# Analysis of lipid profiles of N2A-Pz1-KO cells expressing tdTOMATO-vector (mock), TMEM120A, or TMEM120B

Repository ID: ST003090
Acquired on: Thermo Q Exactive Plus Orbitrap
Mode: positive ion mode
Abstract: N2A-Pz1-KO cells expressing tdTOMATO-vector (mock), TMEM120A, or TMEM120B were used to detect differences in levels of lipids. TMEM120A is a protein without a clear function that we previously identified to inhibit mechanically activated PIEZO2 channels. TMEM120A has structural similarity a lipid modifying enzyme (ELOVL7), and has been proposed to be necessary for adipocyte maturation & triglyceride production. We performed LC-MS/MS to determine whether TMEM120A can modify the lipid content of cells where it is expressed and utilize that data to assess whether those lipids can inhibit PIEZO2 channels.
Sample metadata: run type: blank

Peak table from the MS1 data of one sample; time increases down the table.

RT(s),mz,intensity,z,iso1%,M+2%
370,553.893,4.3e4,-,-,-
374,316.175,4.5e4,1,17,-
375,519.319,3.0e4,-,-,-
375,338.157,1.8e4,-,-,-
377,443.275,2.9e4,1,29,-
377,349.178,2.8e4,-,-,-
377,363.194,1.9e4,-,-,-
378,349.215,1.5e4,-,-,-
380,330.191,5.2e4,-,-,-
380,335.163,1.4e4,-,-,-
380,363.230,1.3e4,-,-,-
382,342.263,2.3e4,-,-,-
386,314.159,3.6e4,-,-,-
387,447.269,2.2e4,-,-,-
387,461.285,1.5e4,-,-,-
389,339.111,1.4e4,-,-,-
390,334.155,1.3e4,-,-,-
391,490.279,1.4e4,-,-,-
392,404.178,4.1e4,-,-,-
392,441.130,2.9e4,-,-,-
394,378.211,4.0e4,-,-,-
394,448.232,4.4e4,-,-,-
395,386.253,1.3e4,-,-,-
395,436.196,2.3e4,-,-,-
396,413.176,2.8e4,-,-,-
396,486.284,2.5e4,-,-,-
396,434.161,1.5e4,-,-,-
396,341.195,1.4e4,-,-,-
396,533.334,1.3e4,-,-,-
396,453.168,2.3e4,-,-,-
396,442.258,1.6e4,-,-,-
397,458.234,4.5e4,-,-,-
397,518.291,2.2e4,-,-,-
397,510.326,1.9e4,-,-,-
397,398.980,1.7e4,-,-,-
397,410.274,1.5e4,-,-,-
397,723.276,1.4e4,-,-,-
397,331.186,1.3e4,-,-,-
397,448.213,5.0e4,1,27,-
397,435.158,3.9e4,1,33,-
